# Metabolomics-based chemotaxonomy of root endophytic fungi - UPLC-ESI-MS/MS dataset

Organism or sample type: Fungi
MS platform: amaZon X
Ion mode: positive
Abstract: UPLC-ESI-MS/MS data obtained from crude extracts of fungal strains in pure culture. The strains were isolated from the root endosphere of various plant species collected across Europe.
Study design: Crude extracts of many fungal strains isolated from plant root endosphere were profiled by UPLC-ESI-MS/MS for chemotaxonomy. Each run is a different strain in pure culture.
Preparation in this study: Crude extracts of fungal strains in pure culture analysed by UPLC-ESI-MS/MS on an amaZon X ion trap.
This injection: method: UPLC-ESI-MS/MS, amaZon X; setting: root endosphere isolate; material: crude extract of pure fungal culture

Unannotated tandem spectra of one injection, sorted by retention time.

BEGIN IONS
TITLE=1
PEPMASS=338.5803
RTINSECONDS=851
111.142 6
135.079 8
149.139 9
163.141 9
191.159 9
198.226 8
205.192 8
212.190 6
226.238 7
254.259 6
303.296 94
304.277 21
321.269 100
322.278 27
END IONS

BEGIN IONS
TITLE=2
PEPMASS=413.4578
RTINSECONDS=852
170.982 12
189.033 8
197.098 10
240.930 9
299.178 7
301.078 100
302.034 12
303.208 65
371.150 8
394.372 14
395.152 12
396.238 10
396.429 7
397.380 23
END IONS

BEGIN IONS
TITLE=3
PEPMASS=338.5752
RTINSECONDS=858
111.133 5
121.149 6
123.117 6
135.151 9
149.172 10
163.153 7
177.213 6
205.205 6
226.277 6
268.285 6
303.324 100
304.313 20
321.294 97
322.276 20
END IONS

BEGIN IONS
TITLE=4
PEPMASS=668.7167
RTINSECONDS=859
283.219 100
311.276 67
312.256 19
389.109 19
623.459 21
631.358 38
632.321 26
633.367 39
634.474 18
649.242 37
650.424 23
651.150 25
666.584 28
667.069 29
END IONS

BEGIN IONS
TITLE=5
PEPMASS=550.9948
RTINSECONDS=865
298.360 100
299.301 23
END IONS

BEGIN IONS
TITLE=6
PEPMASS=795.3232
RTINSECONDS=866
289.110 29
343.235 68
359.215 32
360.166 47
429.267 14
433.162 32
451.098 28
473.181 23
493.177 44
537.023 53
537.213 19
547.167 100
591.149 17
793.498 34
END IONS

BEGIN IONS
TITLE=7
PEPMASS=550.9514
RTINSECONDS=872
298.351 100
299.307 20
313.269 6
349.269 6
393.266 7
405.426 8
437.261 9
439.325 12
461.260 21
462.328 10
491.295 9
507.295 12
508.328 7
549.382 7
END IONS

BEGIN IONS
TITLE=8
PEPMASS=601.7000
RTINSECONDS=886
247.221 8
265.208 8
319.277 23
339.224 8
355.237 24
483.361 100
484.328 18
489.311 8
515.225 8
523.302 28
541.282 22
545.332 85
546.263 26
547.287 18
END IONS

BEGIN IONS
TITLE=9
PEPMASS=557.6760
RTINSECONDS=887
275.120 7
303.197 10
316.180 8
371.182 14
372.250 100
373.236 29
415.275 8
431.267 54
439.357 9
499.391 10
501.331 11
513.357 7
539.275 9
555.341 10
END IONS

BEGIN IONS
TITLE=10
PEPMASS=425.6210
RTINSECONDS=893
147.082 56
173.082 57
257.154 60
282.076 100
303.153 63
337.208 55
345.308 69
369.230 55
385.101 78
406.497 63
407.064 70
407.336 86
408.393 81
415.303 57
END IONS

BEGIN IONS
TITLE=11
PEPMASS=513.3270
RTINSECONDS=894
226.897 13
256.289 14
265.231 16
289.102 19
397.218 16
398.176 21
401.274 17
413.344 15
471.236 100
473.140 13
494.376 35
495.440 26
496.442 18
511.283 58
END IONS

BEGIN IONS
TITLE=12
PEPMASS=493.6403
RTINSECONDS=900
247.178 6
298.319 5
315.240 10
348.209 5
364.209 10
374.272 4
379.204 43
380.285 10
381.231 100
382.238 20
463.407 10
466.772 5
474.556 4
475.431 5
END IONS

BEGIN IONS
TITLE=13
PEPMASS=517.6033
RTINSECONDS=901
371.229 100
372.193 19
373.285 15
385.272 15
413.170 10
414.213 19
429.252 97
430.243 43
431.315 15
459.178 15
460.332 11
475.189 13
499.328 10
500.346 11
END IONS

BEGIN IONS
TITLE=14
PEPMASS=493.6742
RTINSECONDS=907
321.176 5
379.243 13
379.417 6
380.108 7
381.278 100
382.298 26
405.147 7
447.237 6
471.566 5
472.130 8
472.748 12
474.331 6
475.228 8
492.032 5
END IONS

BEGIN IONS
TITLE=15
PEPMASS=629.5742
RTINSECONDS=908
313.319 11
317.112 100
318.144 27
373.187 30
373.394 16
413.292 15
474.116 17
475.209 32
573.319 11
601.363 15
610.513 19
613.256 24
618.358 16
629.575 18
END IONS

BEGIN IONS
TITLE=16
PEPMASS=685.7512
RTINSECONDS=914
322.985 18
365.147 38
427.178 20
470.179 49
530.116 20
573.272 32
578.897 31
599.211 24
667.339 21
675.054 28
681.115 100
681.835 42
682.586 33
683.539 20
END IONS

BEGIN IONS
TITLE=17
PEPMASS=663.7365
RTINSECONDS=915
495.268 18
496.270 6
551.285 67
552.273 24
553.328 5
607.317 100
608.273 47
609.282 6
END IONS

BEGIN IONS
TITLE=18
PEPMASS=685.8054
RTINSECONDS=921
515.215 13
596.898 80
623.058 5
630.835 17
658.335 40
669.991 100
END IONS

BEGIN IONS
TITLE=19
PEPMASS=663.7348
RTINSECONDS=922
495.239 13
496.269 5
551.259 63
552.270 28
553.257 6
607.320 100
608.269 42
609.294 7
END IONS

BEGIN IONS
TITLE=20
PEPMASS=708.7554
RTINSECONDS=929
607.337 26
608.343 10
663.354 100
663.763 3
664.314 41
706.448 10
706.756 16
707.084 20
END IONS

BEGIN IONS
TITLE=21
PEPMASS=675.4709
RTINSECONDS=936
333.166 27
334.139 8
337.102 12
371.196 8
419.196 19
541.242 16
542.301 9
583.291 13
629.452 8
657.460 10
669.402 12
670.136 17
670.412 12
673.389 100
END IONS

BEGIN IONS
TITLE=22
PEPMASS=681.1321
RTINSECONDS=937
433.273 26
621.384 9
661.421 17
662.328 7
667.852 10
675.425 15
676.390 19
676.754 8
677.397 68
677.709 77
678.016 100
678.361 46
678.697 24
679.440 37
END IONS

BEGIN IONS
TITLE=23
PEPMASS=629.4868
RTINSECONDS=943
261.079 4
317.114 16
318.115 3
373.159 4
516.263 6
517.206 3
573.327 100
574.317 42
575.367 9
629.481 4
END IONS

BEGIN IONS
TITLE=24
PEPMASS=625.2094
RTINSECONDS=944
425.261 14
623.480 100
END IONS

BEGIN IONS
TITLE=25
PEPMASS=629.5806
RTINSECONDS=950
261.060 6
317.141 16
414.196 4
516.172 6
517.141 6
573.304 100
574.301 45
575.242 9
612.317 3
END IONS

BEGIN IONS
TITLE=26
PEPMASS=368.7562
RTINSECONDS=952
140.994 10
239.096 12
240.051 11
243.065 9
256.109 16
267.073 12
273.116 13
299.255 11
312.300 100
313.312 12
349.162 11
350.201 31
355.891 10
356.408 10
END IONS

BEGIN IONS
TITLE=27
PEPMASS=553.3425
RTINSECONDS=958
229.072 43
230.060 3
313.163 10
397.239 100
398.234 27
399.177 6
551.407 31
551.681 3
END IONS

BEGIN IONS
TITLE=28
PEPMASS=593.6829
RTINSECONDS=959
301.178 10
333.205 100
334.059 14
334.232 12
345.274 11
361.229 12
363.245 13
449.273 26
465.401 10
509.184 17
537.371 34
575.443 20
576.293 16
591.388 46
END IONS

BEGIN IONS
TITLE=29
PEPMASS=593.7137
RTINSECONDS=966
272.148 7
333.186 100
334.177 24
347.139 7
387.080 6
425.253 6
437.206 7
449.286 11
467.280 7
507.352 16
509.011 7
537.324 20
575.434 9
576.259 10
END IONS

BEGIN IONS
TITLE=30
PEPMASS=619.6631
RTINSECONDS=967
319.211 54
320.262 28
337.108 23
341.273 31
437.147 24
589.350 22
599.309 29
600.320 47
601.494 26
602.435 28
603.452 24
615.344 35
616.111 26
617.402 100
END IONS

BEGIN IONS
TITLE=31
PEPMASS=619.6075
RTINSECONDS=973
319.259 48
320.208 92
321.266 30
337.398 27
533.344 48
599.484 33
600.314 71
600.564 32
601.486 85
602.352 53
603.275 54
604.542 29
615.524 38
617.372 100
END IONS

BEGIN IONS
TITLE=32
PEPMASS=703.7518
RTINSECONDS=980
263.067 5
285.068 6
419.147 64
420.105 11
444.934 4
525.295 3
569.305 100
570.325 45
571.290 4
641.679 5
696.155 9
699.230 7
700.441 3
701.315 4
END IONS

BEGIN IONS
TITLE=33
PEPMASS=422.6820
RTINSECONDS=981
120.108 6
134.123 51
135.060 6
148.112 17
194.059 5
260.236 5
274.171 5
296.231 14
308.277 5
322.173 13
336.246 100
337.266 54
338.234 11
350.328 8
END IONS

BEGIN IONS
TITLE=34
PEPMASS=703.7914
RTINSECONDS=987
263.043 14
380.106 7
419.145 62
420.130 26
569.343 100
570.287 29
614.711 7
685.396 6
699.284 9
699.703 7
701.039 9
701.440 58
701.750 30
702.111 55
END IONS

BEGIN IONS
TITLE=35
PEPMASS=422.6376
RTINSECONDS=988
134.119 54
135.152 5
148.144 15
296.221 17
322.279 11
336.246 100
337.248 53
338.268 7
350.249 7
351.274 8
352.349 3
END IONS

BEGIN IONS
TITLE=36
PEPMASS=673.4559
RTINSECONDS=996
343.211 68
344.209 16
353.210 100
354.274 12
505.314 11
533.303 8
636.406 8
637.394 8
655.331 8
657.486 13
667.646 8
669.412 10
670.908 12
671.428 25
END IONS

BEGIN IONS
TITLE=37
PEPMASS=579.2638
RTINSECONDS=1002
221.158 7
301.020 14
305.189 9
327.307 7
403.280 9
405.226 11
421.281 7
431.241 7
468.340 8
559.393 44
560.324 18
561.272 14
563.469 11
577.426 100
END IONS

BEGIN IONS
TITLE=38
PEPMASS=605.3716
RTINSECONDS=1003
256.117 19
293.132 21
319.217 19
323.311 85
351.077 95
352.021 29
433.271 66
437.194 19
491.436 33
495.258 51
546.262 22
547.287 25
551.334 23
603.304 100
END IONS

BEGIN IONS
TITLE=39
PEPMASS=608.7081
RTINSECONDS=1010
249.115 52
285.053 41
355.045 100
361.172 56
393.241 64
479.084 51
535.248 48
563.335 87
590.366 66
592.463 82
594.334 51
595.240 45
606.344 45
606.524 79
END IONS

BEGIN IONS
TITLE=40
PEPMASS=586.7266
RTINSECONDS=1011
474.307 60
475.313 23
476.301 4
530.336 100
531.298 41
532.326 6
END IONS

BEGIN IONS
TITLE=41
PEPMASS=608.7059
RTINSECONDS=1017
341.117 49
354.906 100
361.192 42
405.332 45
422.272 36
495.222 39
508.533 45
521.428 34
547.474 75
551.259 32
551.485 42
553.133 38
605.509 44
606.453 93
END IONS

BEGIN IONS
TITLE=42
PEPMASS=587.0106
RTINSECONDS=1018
335.179 12
474.257 45
475.292 14
530.283 100
531.286 36
532.414 5
543.482 3
END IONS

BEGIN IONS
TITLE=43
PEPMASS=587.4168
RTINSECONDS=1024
331.165 8
335.150 8
341.148 12
343.210 5
393.167 5
474.285 49
475.275 18
476.312 6
530.330 100
531.305 32
531.673 7
532.301 6
543.394 8
570.372 5
END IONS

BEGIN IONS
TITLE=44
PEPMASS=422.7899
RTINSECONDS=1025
134.065 7
148.122 16
162.108 7
195.073 7
239.016 4
322.225 9
323.258 7
336.242 100
337.223 35
338.173 7
350.150 7
351.181 6
377.298 5
378.184 5
END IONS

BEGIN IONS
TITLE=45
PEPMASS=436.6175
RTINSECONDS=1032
134.113 25
135.118 4
148.143 14
195.101 4
322.223 6
336.246 55
337.250 28
338.197 3
350.282 100
351.281 35
352.248 5
364.237 8
365.187 4
392.205 3
END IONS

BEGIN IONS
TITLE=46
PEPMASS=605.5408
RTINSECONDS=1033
255.233 32
265.242 36
293.216 50
437.124 36
495.222 26
517.378 100
518.424 33
532.440 27
549.362 32
586.478 90
587.477 74
588.307 35
589.298 26
603.394 46
END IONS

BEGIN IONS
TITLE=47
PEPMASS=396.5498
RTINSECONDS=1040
130.151 64
145.091 16
162.073 13
269.055 15
275.078 15
283.216 38
284.245 17
311.125 26
340.304 100
341.317 25
349.183 28
372.220 14
372.975 20
377.218 14
END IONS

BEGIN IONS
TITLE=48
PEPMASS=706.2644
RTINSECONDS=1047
447.255 100
545.286 79
621.358 61
670.350 62
679.363 74
684.689 56
689.988 52
692.172 55
693.126 74
698.180 68
698.531 54
702.366 54
703.176 76
703.712 54
END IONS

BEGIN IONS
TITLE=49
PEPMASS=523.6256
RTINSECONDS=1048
282.333 19
306.803 18
330.746 20
336.231 17
386.829 19
393.727 18
394.109 26
460.730 26
471.199 33
476.110 28
504.424 20
506.459 100
507.339 20
515.992 17
END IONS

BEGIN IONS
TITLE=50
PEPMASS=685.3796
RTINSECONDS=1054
355.055 50
427.164 15
429.051 100
429.978 61
430.969 14
523.147 14
554.242 16
620.647 15
640.350 21
655.679 14
666.591 48
671.507 31
671.871 15
683.423 52
END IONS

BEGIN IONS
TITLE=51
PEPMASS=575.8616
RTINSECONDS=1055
161.084 38
265.218 61
319.239 65
320.220 33
337.182 35
395.241 51
431.692 45
453.268 87
459.336 39
516.303 38
525.265 29
531.161 73
533.219 100
547.429 32
END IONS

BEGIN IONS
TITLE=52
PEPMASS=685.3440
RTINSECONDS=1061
296.126 14
355.034 16
429.017 100
430.001 42
431.014 13
663.328 12
666.698 43
667.598 16
671.375 18
673.741 13
674.204 23
675.459 15
683.386 37
683.609 13
END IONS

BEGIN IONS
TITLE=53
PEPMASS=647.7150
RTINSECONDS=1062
235.091 9
291.110 8
329.153 13
347.151 12
385.230 27
386.246 7
441.244 100
442.254 24
443.258 5
535.252 6
536.241 3
591.307 43
592.295 18
631.321 4
END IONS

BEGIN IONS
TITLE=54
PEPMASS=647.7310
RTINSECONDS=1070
234.994 8
291.049 13
329.147 12
347.124 14
348.098 4
385.206 25
386.178 9
423.156 4
441.261 100
442.244 27
535.266 4
591.319 39
592.317 14
593.253 4
END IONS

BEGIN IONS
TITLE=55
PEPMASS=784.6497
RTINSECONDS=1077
502.218 72
599.389 60
735.388 57
741.176 41
765.420 56
775.693 42
776.005 42
777.568 41
778.730 59
779.514 100
779.722 97
780.348 57
781.346 48
781.650 52
END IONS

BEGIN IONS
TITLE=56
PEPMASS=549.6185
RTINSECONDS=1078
237.175 100
265.235 42
332.968 43
393.105 85
508.092 58
527.145 42
527.517 46
528.045 51
528.247 42
530.144 86
530.438 54
532.604 47
542.262 42
547.650 44
END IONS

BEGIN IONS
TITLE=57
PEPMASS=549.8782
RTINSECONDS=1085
237.169 100
343.253 52
361.897 30
393.107 38
469.678 31
509.437 33
526.161 44
526.596 42
528.227 31
528.761 48
532.369 37
534.997 30
540.582 37
546.211 29
END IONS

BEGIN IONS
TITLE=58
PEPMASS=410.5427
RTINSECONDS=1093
134.156 4
162.112 24
163.096 5
190.070 76
191.085 8
244.997 3
283.142 100
284.128 27
288.123 3
289.075 22
324.015 3
369.087 3
END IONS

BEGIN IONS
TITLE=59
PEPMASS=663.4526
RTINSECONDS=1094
495.213 13
496.270 6
551.265 49
552.264 20
607.295 100
607.893 4
608.359 26
645.048 3
647.330 14
648.263 7
END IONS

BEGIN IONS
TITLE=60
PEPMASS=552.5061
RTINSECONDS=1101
359.955 10
361.900 100
362.914 15
474.216 11
490.483 11
491.155 10
491.745 20
492.202 12
492.683 10
493.450 11
494.876 13
523.104 14
523.544 10
523.800 13
END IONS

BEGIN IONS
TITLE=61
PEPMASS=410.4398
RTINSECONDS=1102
134.119 7
162.111 27
163.144 4
190.080 49
191.052 12
283.164 100
284.230 19
288.891 13
289.105 15
318.699 5
379.201 4
382.958 6
389.055 4
END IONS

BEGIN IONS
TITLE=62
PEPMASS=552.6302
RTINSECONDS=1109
359.911 10
361.878 100
362.905 13
455.237 10
471.714 10
490.326 9
490.907 9
491.710 11
492.434 16
492.701 10
493.285 12
522.746 11
523.474 12
523.970 9
END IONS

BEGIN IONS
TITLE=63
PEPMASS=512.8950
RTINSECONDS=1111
385.039 79
455.233 77
471.657 69
472.656 70
484.682 67
485.244 100
486.355 72
492.779 69
493.469 62
494.119 84
494.584 69
504.563 74
504.798 70
510.699 68
END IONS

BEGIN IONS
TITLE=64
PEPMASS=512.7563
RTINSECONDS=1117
384.955 79
484.803 61
485.240 63
485.591 66
486.012 81
490.343 61
491.353 100
491.827 71
492.418 61
493.098 59
494.683 96
495.313 74
505.888 67
511.108 60
END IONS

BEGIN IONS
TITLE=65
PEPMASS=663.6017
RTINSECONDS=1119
495.242 13
496.161 6
551.285 62
552.307 25
564.725 4
607.307 100
608.292 34
609.303 7
616.546 5
617.080 4
617.515 5
641.767 3
647.307 18
648.356 5
END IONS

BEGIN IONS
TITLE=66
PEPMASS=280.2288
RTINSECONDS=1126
120.083 12
153.051 12
180.044 100
182.089 19
218.962 19
245.287 13
248.055 9
252.090 10
258.019 13
263.211 16
275.986 15
276.812 13
277.265 13
277.727 10
END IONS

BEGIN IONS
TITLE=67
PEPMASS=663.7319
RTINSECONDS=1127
495.175 16
551.255 64
552.307 24
553.252 8
602.688 4
607.289 100
607.714 4
608.271 46
609.290 4
617.557 5
639.805 5
641.234 4
647.332 18
648.294 9
END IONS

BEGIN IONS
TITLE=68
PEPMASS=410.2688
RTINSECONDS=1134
134.126 5
162.087 30
190.068 66
190.973 8
283.140 100
284.140 22
288.106 4
289.112 31
318.722 7
336.112 10
385.857 5
389.407 5
389.855 5
392.989 5
END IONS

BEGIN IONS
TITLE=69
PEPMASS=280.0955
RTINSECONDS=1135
148.006 8
153.031 13
165.133 6
173.065 7
180.101 100
182.093 16
195.170 7
219.031 18
252.862 8
257.999 20
259.962 7
263.207 10
276.024 9
276.829 11
END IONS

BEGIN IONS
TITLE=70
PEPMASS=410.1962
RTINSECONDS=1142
162.134 31
190.070 75
191.040 6
283.170 100
284.134 22
287.159 6
288.869 10
289.095 18
318.740 8
334.099 7
336.074 10
388.022 5
393.213 6
400.327 6
END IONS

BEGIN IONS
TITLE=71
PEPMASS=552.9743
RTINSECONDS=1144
307.147 78
361.864 77
362.004 49
493.778 72
496.460 100
505.839 59
522.214 67
523.022 56
530.493 46
532.491 82
541.992 50
549.272 52
549.741 50
551.237 55
END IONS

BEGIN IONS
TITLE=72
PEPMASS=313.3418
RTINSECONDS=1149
103.114 26
109.008 100
118.022 33
137.158 42
151.177 24
159.207 27
238.866 81
239.214 39
274.741 50
280.867 51
283.803 39
285.303 38
292.928 41
296.116 28
END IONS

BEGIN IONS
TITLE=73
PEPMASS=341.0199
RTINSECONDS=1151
127.147 29
207.022 37
238.998 75
247.085 40
268.959 32
277.119 71
284.687 35
285.337 100
286.299 45
303.991 53
318.767 45
322.029 36
323.119 38
329.710 47
END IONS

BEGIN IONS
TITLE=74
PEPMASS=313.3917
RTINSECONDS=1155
109.142 69
111.147 17
211.241 17
220.116 12
221.272 15
251.741 22
257.165 100
267.990 16
280.178 18
282.975 24
283.709 13
286.271 11
287.818 19
301.241 22
END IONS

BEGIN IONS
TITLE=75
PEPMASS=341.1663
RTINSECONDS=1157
103.050 51
109.075 100
123.130 55
180.053 44
247.147 50
255.803 32
265.171 36
272.897 42
285.036 43
285.262 75
304.277 43
322.127 96
328.772 83
338.147 34
END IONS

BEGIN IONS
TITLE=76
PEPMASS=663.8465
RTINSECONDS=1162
495.191 9
496.197 4
551.249 52
551.638 4
552.266 26
552.997 4
553.256 4
607.274 100
607.619 10
608.261 32
609.295 9
647.272 4
END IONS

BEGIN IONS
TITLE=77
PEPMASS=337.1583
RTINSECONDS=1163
115.068 8
143.024 25
144.009 7
189.029 64
193.109 5
205.074 100
206.044 27
231.048 24
249.077 27
266.751 5
267.073 87
268.089 15
290.806 5
321.271 7
END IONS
